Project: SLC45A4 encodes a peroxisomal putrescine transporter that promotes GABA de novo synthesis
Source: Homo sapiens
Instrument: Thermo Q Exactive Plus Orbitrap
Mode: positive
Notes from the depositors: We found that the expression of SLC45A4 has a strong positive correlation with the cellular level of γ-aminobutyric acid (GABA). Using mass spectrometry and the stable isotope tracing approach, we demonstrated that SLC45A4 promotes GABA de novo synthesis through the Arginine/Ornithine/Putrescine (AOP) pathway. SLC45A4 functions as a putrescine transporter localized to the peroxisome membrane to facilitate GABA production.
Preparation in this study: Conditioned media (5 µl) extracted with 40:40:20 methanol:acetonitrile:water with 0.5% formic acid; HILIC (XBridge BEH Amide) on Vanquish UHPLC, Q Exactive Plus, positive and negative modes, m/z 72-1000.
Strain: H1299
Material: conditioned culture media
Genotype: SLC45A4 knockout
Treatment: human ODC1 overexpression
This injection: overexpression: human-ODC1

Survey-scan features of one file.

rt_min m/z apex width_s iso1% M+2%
16.53 211.096 7.9e4 16 - -
16.53 158.081 5.4e4 121 - -
16.53 137.096 4.2e4 2 - -
16.53 163.112 9.4e4 196 - -
16.53 147.113 5.6e4 14 - -
16.53 212.128 5.3e4 62 - -
16.53 246.170 4.7e4 48 - -
16.53 180.160 4.6e4 32 - -
16.53 266.124 4.3e4 12 - -
16.53 179.118 4.3e4 2 - -
16.54 136.062 2.2e5 552 - -
16.54 219.134 2.2e5 550 - -
16.54 173.081 4.9e4 16 - -
16.54 326.196 4.6e4 9 - -
16.54 156.102 8.4e4 197 - -
16.54 267.120 7.6e4 142 - -
16.54 724.469 5.3e4 48 - -
16.55 636.417 9.9e4 165 - -
16.55 119.086 7.9e4 149 - -
16.55 302.196 5.7e4 65 - -
16.55 281.159 5.0e4 20 - -
16.55 503.330 4.9e4 9 - -
16.55 143.118 4.8e4 9 - -
16.55 392.265 4.5e4 2 - -
16.55 395.239 4.5e4 11 - -
16.55 168.066 4.4e4 14 - -
16.55 400.254 4.2e4 3 - -
16.56 194.103 1.7e5 166 - -
16.56 237.144 9.6e4 616 - -
16.56 210.097 9.1e4 143 - -
16.56 198.113 6.2e4 230 - -
16.56 237.164 5.1e4 9 - -
16.56 202.108 4.6e4 16 - -
16.56 111.067 4.5e4 16 - -
16.57 276.196 6.2e4 95 - -
16.60 97.040 1.7e5 345 - -
16.60 393.265 1.2e5 162 - -
16.60 207.159 4.7e4 10 - -
16.60 240.884 4.5e4 20 - -
16.61 211.096 7.9e4 5 - -
16.61 351.178 5.4e4 82 - -
16.61 429.275 5.4e4 8 - -
16.61 120.102 4.3e4 6 - -
16.61 218.111 4.3e4 4 - -
16.61 114.055 4.3e4 6 - -
16.61 123.117 4.7e4 24 - -
16.62 139.076 4.6e4 14 - -
16.62 98.072 4.3e4 12 - -
16.63 148.061 4.3e4 13 - -
16.64 85.040 9.0e4 135 - -
16.64 225.110 4.2e4 7 - -
16.64 415.780 5.5e4 31 - -
16.64 157.083 4.7e4 11 - -
16.64 606.370 4.6e4 8 - -
16.65 271.079 1.8e5 128 - -
16.65 236.150 4.6e4 5 - -
16.65 272.259 4.3e4 12 - -
16.66 313.257 1.4e5 159 - -
16.66 172.097 1.0e5 155 - -
16.66 520.334 9.5e4 274 - -
16.66 255.120 4.5e4 4 - -
16.66 241.148 4.3e4 4 - -
16.66 131.071 2.0e5 177 - -
16.66 224.149 5.7e4 257 - -
16.66 216.160 5.0e4 32 - -
16.66 473.302 4.9e4 3 - -
16.68 198.185 4.8e4 28 - -
16.68 142.939 4.4e4 9 - -
16.68 407.263 4.4e4 3 - -
16.68 211.096 6.8e4 6 - -
16.70 137.096 4.3e4 2 - -
16.70 206.078 4.2e4 5 - -
16.70 222.170 4.2e4 4 - -
16.70 182.082 4.5e4 11 - -
16.71 183.113 4.4e4 9 - -
16.71 301.205 1.3e5 363 - -
16.71 202.144 8.0e4 165 - -
16.71 155.107 6.3e4 152 - -
16.71 448.276 4.7e4 7 - -
16.72 392.265 4.4e4 13 - -
16.74 219.123 1.1e5 174 - -
16.74 103.051 6.9e4 136 - -
16.74 385.091 4.5e4 6 - -
16.74 134.118 4.3e4 11 - -
16.74 201.073 4.7e4 5 - -
16.74 110.072 4.5e4 13 - -
16.74 179.118 4.3e4 20 - -
16.75 429.275 5.5e4 15 - -
16.75 114.055 4.3e4 6 - -
16.75 296.171 4.3e4 6 - -
16.75 240.108 4.8e4 13 - -
16.76 211.096 7.7e4 5 - -
16.77 149.081 1.1e5 160 - -
16.77 169.123 4.4e4 11 - -
16.77 393.766 4.6e4 3 - -
16.78 131.082 4.9e4 27 - -
16.78 187.144 4.7e4 17 - -
16.78 201.124 4.4e4 8 - -
16.79 437.291 1.1e5 159 49 -
16.79 211.096 8.3e4 6 - -
